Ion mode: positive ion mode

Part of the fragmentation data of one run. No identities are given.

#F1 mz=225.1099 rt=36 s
strong (>30%): 225.1064
medium (5-30%): 112.0340 117.0402 133.0986 154.9598 165.0875 174.0452 178.0607 180.0631 181.0430 183.0298 194.0466 201.0212 207.0651

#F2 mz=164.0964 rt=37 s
strong (>30%): 103.0545 113.0169 119.0479 122.0116 133.9575 141.0288 146.0412
medium (5-30%): 79.0560 119.0180 119.0679 120.0554 139.0279 149.9803 153.0394

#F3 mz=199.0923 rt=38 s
strong (>30%): 199.0940
medium (5-30%): 99.0453 109.0605 124.0721 136.0832 139.0760 150.0275 155.0704 157.0309 162.0235 165.0492 166.0553 180.0659 181.0919

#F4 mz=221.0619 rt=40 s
strong (>30%): 111.0430 176.1184 185.0797 186.0890 203.1182 205.0661
medium (5-30%): 110.9746 130.0593 143.0713 163.0381 170.0770 181.0676 189.0308 205.0405

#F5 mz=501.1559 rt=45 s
strong (>30%): 501.1556
medium (5-30%): 139.0303 185.0790 203.0083 207.0771 225.0989 228.0275 241.0988 283.0484 284.0865 297.1357 299.1455 336.1360 355.0876

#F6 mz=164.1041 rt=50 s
strong (>30%): 119.0493 164.1063
medium (5-30%): 105.0359 107.0435 111.0369 119.0287 127.0453 130.0685 158.0792 162.0745

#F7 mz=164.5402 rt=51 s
strong (>30%): 119.0475 124.0730 131.0538 136.0685 143.1040 146.9997 154.0568 156.0598 157.0185

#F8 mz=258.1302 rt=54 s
strong (>30%): 143.1052 171.0841 180.0900 240.1526
medium (5-30%): 106.0513 109.0621 136.0344 148.0570 150.0576 156.0798 171.0648 230.0880 235.0893 239.1105

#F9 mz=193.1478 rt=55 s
strong (>30%): 119.0486
medium (5-30%): 120.0513
weak (<5%): 100.0737

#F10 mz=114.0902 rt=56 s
strong (>30%): 114.0905
medium (5-30%): 86.0609 96.0285 97.0648

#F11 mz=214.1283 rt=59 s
strong (>30%): 85.0600 99.0427 137.0643 146.0397 149.0972 151.0755 163.0258 165.0508 169.0854 170.1185 174.0713 177.0906 200.0883 203.0070

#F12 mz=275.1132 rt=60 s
strong (>30%): 275.1098
medium (5-30%): 153.0846 178.0796 185.0810 198.0712 217.1022 258.1341 259.1135
weak (<5%): 76.0455 98.0716 109.0663 123.0337 172.1251 183.1018

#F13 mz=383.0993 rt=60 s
strong (>30%): 192.1393 225.1106 383.0948
medium (5-30%): 181.0844 184.1032 193.0993 195.0730 200.1061 223.0262 223.0943 224.0936 245.0595 290.0008 371.1701

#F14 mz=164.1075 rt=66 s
strong (>30%): 164.1066
medium (5-30%): 119.0488 123.0818 144.0269
weak (<5%): 131.0686 137.0281

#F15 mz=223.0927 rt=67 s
strong (>30%): 223.0936
medium (5-30%): 146.0216 181.0746 190.0569 207.0945
weak (<5%): 86.0954 93.0315 100.9982 109.0290 146.0722 149.0024 197.0489 207.0281 219.0570

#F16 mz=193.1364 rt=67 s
strong (>30%): 119.0486
medium (5-30%): 100.0754 120.0526

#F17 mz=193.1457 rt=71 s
strong (>30%): 119.0484
medium (5-30%): 120.0517
weak (<5%): 91.0553 100.0744

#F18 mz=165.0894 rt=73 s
strong (>30%): 123.0794 165.0887
medium (5-30%): 93.0709 118.9403 119.0485 120.0530 121.0778 124.0358 135.9589 137.0612 137.0848 151.0757 155.0520

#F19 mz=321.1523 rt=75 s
strong (>30%): 303.1431 321.1510
medium (5-30%): 160.0729 160.1124 165.0048 173.0648 179.0590 181.0563 199.0832 245.0530 280.1768 290.0915 297.0003 319.1386

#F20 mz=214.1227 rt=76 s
strong (>30%): 84.0540 84.9577 105.0725 123.0821 139.9886 144.0579 153.0907 165.0111 166.0043 169.0906 170.1137 186.1472 193.0607 197.0864

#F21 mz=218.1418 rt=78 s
strong (>30%): 183.1002
medium (5-30%): 87.0416 139.0334 155.0465 159.0979 160.0505 165.0886 175.0281 175.0744 184.1052 185.1200 201.1109 201.2333 202.1362

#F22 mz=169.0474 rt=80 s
strong (>30%): 169.0489
medium (5-30%): 105.0259 107.0861 109.0181 111.0046 111.0712 125.0601 126.0257 128.9882 141.0528 146.0468 151.0737 157.0552 165.0046

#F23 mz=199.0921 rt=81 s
strong (>30%): 181.0869 199.0953
medium (5-30%): 86.9920 93.0314 103.0321 106.0367 139.0500 139.0759 149.0583 155.0675 157.9998 166.0646 181.0500 183.1023

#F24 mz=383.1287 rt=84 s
strong (>30%): 192.1389 223.0947 383.1337
medium (5-30%): 99.0811 181.0839 183.0979 195.0316 205.0482 215.1181 223.0302 231.0120 252.9792 275.0852 300.1110

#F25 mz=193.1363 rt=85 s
strong (>30%): 119.0486
medium (5-30%): 120.0516
weak (<5%): 91.0545 100.0737

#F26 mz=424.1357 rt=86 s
strong (>30%): 139.0379 223.0928 291.0862
medium (5-30%): 123.0421 147.0428 161.0606 165.0533 207.0652 224.0971 225.0731 225.1087 273.0777 292.0891
weak (<5%): 151.0365

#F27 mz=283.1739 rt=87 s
strong (>30%): 89.0584 133.0845 283.1755
medium (5-30%): 90.0635 124.0409 134.0939 149.0353 177.1128 179.0273 195.1164 235.0875 243.0401 267.1242 281.0876

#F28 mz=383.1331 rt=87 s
strong (>30%): 192.1382 223.0907 224.0968
medium (5-30%): 85.0303 119.0348 119.0465 138.9882 181.0823 183.0992 220.0675 221.0769 225.1144 226.0684 321.1059

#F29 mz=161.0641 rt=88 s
strong (>30%): 161.0644
medium (5-30%): 84.9580 100.9936 101.0573 126.0434 137.0326 138.0439 139.0529 145.0148 147.0466 148.0547

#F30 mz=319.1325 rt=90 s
strong (>30%): 97.0641 115.0523 115.0753 123.0454 179.0363 189.0076 214.1199 216.1002 229.0921 239.0841 259.1201 276.0919 303.1436 304.1555

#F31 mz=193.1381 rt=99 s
strong (>30%): 119.0482
medium (5-30%): 91.0541 100.0730 120.0522 193.1401

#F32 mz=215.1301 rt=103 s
strong (>30%): 85.0662 107.0427 123.0782 127.0762 155.1006 172.0549 172.1326 181.0828 193.0001 195.0967 196.0739 199.0269 199.0954 213.1014

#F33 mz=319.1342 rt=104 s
strong (>30%): 319.1389
medium (5-30%): 95.0499 156.0345 160.0181 247.0440 261.1324 303.1389
weak (<5%): 177.0936 179.0493 219.0657 221.0288 233.0446 236.0916 267.1430

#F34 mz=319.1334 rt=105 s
strong (>30%): 319.1363
medium (5-30%): 119.0832 170.0538 251.0922 259.1095 261.0659 301.1655
weak (<5%): 138.0544 159.0786 165.1021 209.1191 235.1211 236.0641 238.0571

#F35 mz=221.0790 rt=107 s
strong (>30%): 221.0803
medium (5-30%): 95.0845 110.0221 116.0692 123.0704 124.9913 128.0637 163.0745 175.0736 177.0734 179.0993 188.0464 198.9686 209.0373

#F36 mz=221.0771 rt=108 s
strong (>30%): 221.0806
medium (5-30%): 103.0726 105.0455 108.0812 119.0490 132.0487 157.0129 160.0800 170.0610 177.0289 180.0763 185.1100 187.1327 196.0973

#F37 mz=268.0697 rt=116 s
strong (>30%): 81.0717 84.9534 97.0359 118.0444 125.0542 137.1297 139.0760 157.1026 158.0425 165.0775 195.1026 209.1226 253.1608 268.0664

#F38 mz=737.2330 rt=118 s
strong (>30%): 498.1475
medium (5-30%): 170.0572 185.0109 185.0806 186.0865 197.0822 201.0131 227.0661 259.0692 351.1081 393.1223 499.1542 501.1628 517.1088

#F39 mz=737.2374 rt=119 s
strong (>30%): 498.1491 498.6508
medium (5-30%): 153.0511 182.9989 185.0781 219.0162 259.0561 281.1054 351.0965 357.1551 385.0781 499.1522 501.6771 517.1163

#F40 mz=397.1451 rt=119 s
strong (>30%): 397.1510
medium (5-30%): 145.0932 167.0708 199.0017 201.0351 208.1031 209.0749 214.1098 224.1553 234.0890 251.1288 269.0919 331.1021 395.1746

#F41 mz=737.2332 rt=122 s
strong (>30%): 498.1480 498.6508
medium (5-30%): 167.0708 185.0785 219.0248 259.0631 262.1604 351.0999 499.1540 499.6517 500.1469 501.1563 502.1299 517.1229

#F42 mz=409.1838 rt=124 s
strong (>30%): 409.1847
medium (5-30%): 365.1460
weak (<5%): 151.0347 160.9887 184.0739 219.1547 244.0650 246.1622 249.0787 251.1224 253.1269 265.0811 276.1405 325.0924

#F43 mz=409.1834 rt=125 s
strong (>30%): 409.1842
medium (5-30%): 223.0961 365.1527
weak (<5%): 163.0256 169.0514 209.0758 233.0658 251.1311 282.0895 283.1372 368.2336 391.1938 392.2000 407.1703

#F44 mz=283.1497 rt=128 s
strong (>30%): 283.1519
medium (5-30%): 123.0796 169.0899 213.0786 247.1294 265.1432 266.1425 281.1397
weak (<5%): 127.0824 139.0746 183.1089 187.0864 217.0754 273.1112

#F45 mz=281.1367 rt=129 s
strong (>30%): 281.1344
medium (5-30%): 127.0365 222.1586
weak (<5%): 85.0282 98.0264 99.0501 137.0660 167.0488 207.0640 211.0614 213.0738 223.1359 255.0668 263.0490

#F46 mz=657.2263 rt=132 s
strong (>30%): 156.0094 271.0312
medium (5-30%): 272.0352 273.0317
weak (<5%): 157.0133 179.1104 207.1363 355.1720 356.1136 376.1474 387.1992 397.1880 409.1747 410.1947

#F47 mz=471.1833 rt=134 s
strong (>30%): 471.1844
medium (5-30%): 185.0415 209.0799 234.0848 281.1331 283.1518 469.1804
weak (<5%): 140.0434 210.0839 269.1413 296.1335 383.1412 468.2429 469.2175

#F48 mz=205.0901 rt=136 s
strong (>30%): 205.0908
medium (5-30%): 161.0650 183.0777
weak (<5%): 109.0636 110.0282 126.0451 139.0506 145.0073 145.0223 148.0534 149.0941 181.0338 185.0835 189.0449

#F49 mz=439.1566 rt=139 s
strong (>30%): 139.0381 305.1002 439.1593
medium (5-30%): 137.0620 151.0417 161.0582 177.0539 211.0902 221.0770 225.1131 239.0906 283.1444 306.1059 419.1756

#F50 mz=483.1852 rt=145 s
strong (>30%): 483.1839
medium (5-30%): 267.1566
weak (<5%): 241.0847 251.0824 281.1341 285.1140 293.1306 297.1563 307.1535 311.1181 315.1020 315.1285 342.1628 481.2307

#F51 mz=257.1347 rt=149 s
strong (>30%): 257.1339
medium (5-30%): 97.0635 113.0824 127.0759 143.0892 159.0660 160.9968 175.1164 186.0581 211.0633 221.1186 238.1441 239.1318 255.1588

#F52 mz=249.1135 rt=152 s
strong (>30%): 249.1134
medium (5-30%): 157.0653 159.0791 187.0738 205.0907
weak (<5%): 128.0607 129.0683 131.0830 161.0626 170.0759 171.0771 227.1040 231.0981 233.0742

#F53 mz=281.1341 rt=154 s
strong (>30%): 281.1373
medium (5-30%): 101.0602 111.0889 121.0305 123.0397 135.0787 139.0328 165.0902 211.0742 212.0850 223.0879 225.0868 236.1567 279.1442

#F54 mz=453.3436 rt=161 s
strong (>30%): 451.2492 453.3448
medium (5-30%): 181.0535 209.1643 228.1535 265.1461 322.2464 323.2433 340.2640 347.1480 421.1909 435.3282 436.3380
weak (<5%): 193.0858

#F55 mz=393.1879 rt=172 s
strong (>30%): 393.1882
medium (5-30%): 391.1682 391.2302
weak (<5%): 135.0809 183.0741 249.1126 259.2055 287.0394 320.1500 349.1469 375.1651 377.2015 378.1943 391.1188

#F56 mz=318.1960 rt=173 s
strong (>30%): 80.0539 89.0592 102.0675 124.0774 133.0848 167.0340 177.1116
medium (5-30%): 87.0463 90.0652 151.0959 155.0965 165.0556 207.1040 221.1375

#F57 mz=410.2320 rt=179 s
strong (>30%): 89.0612 133.0870 361.1738
medium (5-30%): 87.0421 101.0567 166.0895 172.0963 177.1096 305.1544 375.1982 391.2045 393.2061 399.7463 408.2034

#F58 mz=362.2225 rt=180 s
strong (>30%): 89.0593 133.0847 155.0990 177.1116
medium (5-30%): 80.0539 102.0678 111.0706 124.0812 134.0883 146.0928 168.1053 178.1181 199.1232 221.1376

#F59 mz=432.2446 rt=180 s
strong (>30%): 89.0596 133.0867 177.1124
medium (5-30%): 145.0835 203.1085 217.1057 221.1334 349.1850 350.1838 371.2036 393.2076 405.2095 421.2545 432.2449

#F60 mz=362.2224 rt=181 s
strong (>30%): 89.0594 102.0660 124.0805 133.0847 155.0977
medium (5-30%): 80.0530 90.0661 121.0988 134.0915 146.0922 168.1064 177.1135 199.1283 221.1391

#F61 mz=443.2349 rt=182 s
strong (>30%): 443.2350
medium (5-30%): 133.0845 177.1130 187.0966 349.1895 432.7460 440.7296 441.2213 441.7251
weak (<5%): 89.0602 99.0456 189.1135 305.1486 423.2428

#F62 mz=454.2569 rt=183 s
strong (>30%): 89.0597 133.0849 177.1106 454.2571
medium (5-30%): 101.0574 214.1295 216.1165 221.1377 305.1533 349.1786 393.2078 437.2353 449.2344 451.2645

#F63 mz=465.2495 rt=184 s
strong (>30%): 465.2480
medium (5-30%): 89.0591 133.0850 454.2568 462.2402 462.7431
weak (<5%): 177.1102 291.1548 349.1822 361.1821 440.7323 449.2367 454.7479 463.2385

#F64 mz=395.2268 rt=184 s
strong (>30%): 89.0592 133.0865 144.0776 166.0891
medium (5-30%): 102.0666 131.0830 177.1088 188.0999 199.1239 210.1186 249.1463 262.1569 393.1909 393.2225

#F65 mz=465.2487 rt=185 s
strong (>30%): 465.2489
medium (5-30%): 89.0591 133.0845 454.2558 462.2372 462.7406 463.2457
weak (<5%): 251.0776 349.1852 393.2069 437.2204 449.2350 450.2365 454.7610

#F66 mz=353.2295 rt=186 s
strong (>30%): 351.1761 351.2133 353.2293
medium (5-30%): 109.0629 156.0137 187.1267 191.1026 237.1063 277.1342 335.2149
weak (<5%): 151.0699 159.0767 251.1256 263.0752

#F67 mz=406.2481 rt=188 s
strong (>30%): 89.0587 133.0840 177.1121
medium (5-30%): 80.0557 124.0799 163.1026 199.1262 214.1230 235.1021 247.0980 249.1089 254.0977 259.1676 333.2061

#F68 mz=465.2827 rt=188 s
strong (>30%): 89.0600 133.0865 177.1132
medium (5-30%): 90.0656 101.0547 134.0911 221.1393 229.0735 272.1451 275.1586 293.1328 361.1508 463.1962 463.2310

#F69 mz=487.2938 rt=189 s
strong (>30%): 89.0602 133.0848 177.1116
medium (5-30%): 87.0435 145.0863 183.1100 189.1129 221.1371 258.1585 265.1668 280.1693 327.2000 415.2553 484.2546

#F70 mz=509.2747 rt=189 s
strong (>30%): 506.2647 509.2757
medium (5-30%): 89.0582 133.0848 181.0499 481.2639 498.2848 498.7839 506.7715 507.2661
weak (<5%): 343.1039 349.1854 437.2365 484.2556

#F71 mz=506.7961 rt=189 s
strong (>30%): 89.0601 133.0844 177.1100 181.0499 343.1019 487.8047 498.2884 498.7853
medium (5-30%): 261.1312 325.0900 393.2124 437.2370 481.2658 499.2871

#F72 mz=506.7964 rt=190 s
strong (>30%): 89.0584 133.0834 177.1135 181.0496 405.2111 498.2831 498.7909 505.2624
medium (5-30%): 267.1152 275.1688 305.1587 347.1742 357.1906 499.2891

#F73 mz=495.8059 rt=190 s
strong (>30%): 89.0593 133.0849 151.0366 177.1121 493.2665
medium (5-30%): 169.0488 177.0809 267.1192 295.0762 305.1346 465.7819 487.2968 487.7894 494.2554

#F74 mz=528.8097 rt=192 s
strong (>30%): 89.0587 133.0849 520.2963 520.7996
medium (5-30%): 177.1091 247.1367 305.1527 335.1835 437.2318 449.2358 509.3096 521.3019 525.2916 527.2993

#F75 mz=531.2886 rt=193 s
strong (>30%): 531.2880
medium (5-30%): 89.0599 520.2975 520.8022 528.2798 528.7802 529.2817
weak (<5%): 133.0878 189.0412 216.1311 305.1423 481.2592 495.2821 525.2879

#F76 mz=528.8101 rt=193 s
strong (>30%): 89.0569 133.0852 349.1821 520.2943 520.7865
medium (5-30%): 177.1124 236.0891 269.1462 275.1441 283.0867 481.2665 513.2891 520.8200 527.2735

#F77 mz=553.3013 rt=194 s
strong (>30%): 553.3007
medium (5-30%): 89.0584 133.0842 184.0737 542.3066 542.8137 550.2914 550.7946 551.2964
weak (<5%): 177.1137 313.6778 481.2633 543.3118 551.2115

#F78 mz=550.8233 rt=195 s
strong (>30%): 89.0579 133.0878 542.3098 542.8083 549.3014
medium (5-30%): 177.1126 393.2158 525.2994 528.2795 540.8354 548.2370 548.2723 549.1944 549.2372

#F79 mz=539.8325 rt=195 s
strong (>30%): 89.0584 133.0847 537.3176
medium (5-30%): 101.0570 184.0723 207.1011 258.1564 327.1699 351.1744 437.2249 469.2810 527.2809 537.3730 538.2979

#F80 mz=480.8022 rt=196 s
strong (>30%): 89.0592 133.0871 177.1115 199.1226 210.1199 221.1392 479.2543
medium (5-30%): 144.0751 155.0982 166.0894 175.1001 188.1013 276.1573 479.2929

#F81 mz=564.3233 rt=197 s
strong (>30%): 89.0593 133.0849 177.1077
medium (5-30%): 131.0679 134.0893 291.1620 305.1373 305.1576 335.1803 393.2174 481.2576 525.2868 553.8292 564.3177

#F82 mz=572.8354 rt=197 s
strong (>30%): 89.0585 177.1113 481.2683 564.3260 564.8238 569.3284
medium (5-30%): 127.1097 184.0698 305.1369 550.2930 553.8284 569.2995 570.3193 571.2712

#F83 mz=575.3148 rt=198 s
strong (>30%): 575.3155
medium (5-30%): 87.0412 89.0591 133.0868 217.0988 351.2139 481.2640 564.3281 572.3074 572.8296 573.2929
weak (<5%): 201.1148 277.0958 347.1666

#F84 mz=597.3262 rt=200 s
strong (>30%): 597.3280
medium (5-30%): 133.0869 184.0702 586.3337 586.8400 594.3140 594.8277 595.3496
weak (<5%): 89.0578 133.0635 157.0830 163.0423 235.1205 377.2277

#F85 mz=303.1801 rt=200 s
strong (>30%): 303.1805
medium (5-30%): 97.1034 125.0944 135.1189 147.1002 166.0630 182.0833 194.0979 197.1197 215.1122 215.1219 216.1317 259.1542 267.1644

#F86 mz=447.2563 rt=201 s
strong (>30%): 447.2561
weak (<5%): 151.0379 151.0871 185.1177 249.1474 252.2333 258.2627 265.1413 293.1378 303.0760 427.1727 429.2127 445.1742 445.2355

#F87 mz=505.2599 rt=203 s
strong (>30%): 505.2630
medium (5-30%): 503.2439
weak (<5%): 135.0822 147.1182 163.1093 249.1475 321.1286 335.0959 443.2683 459.2587 485.2571 489.2495 502.2387 503.2940

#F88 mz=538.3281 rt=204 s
strong (>30%): 89.0601 133.0844 155.1010 177.1101 243.1540
medium (5-30%): 192.0918 199.1237 211.0595 278.1519 287.1485 355.1996 535.2559 535.2767 536.2819

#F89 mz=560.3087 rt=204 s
strong (>30%): 560.3107
medium (5-30%): 133.0850 166.0885 177.1143 254.1426 549.8193 557.3003 557.8282
weak (<5%): 151.0682 155.1109 232.1228 351.1478 557.7906 558.2656

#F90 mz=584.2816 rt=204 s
strong (>30%): 184.0719 582.3259 584.2903
medium (5-30%): 124.9973 581.3535
weak (<5%): 165.0907 185.0778 189.0556 247.1486 257.0717 427.2395 565.3016 568.3124 581.2383

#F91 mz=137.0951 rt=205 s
strong (>30%): 137.0956
medium (5-30%): 79.0523 93.0673 95.0461 107.0783 109.1019 119.0855 121.0411 123.0090
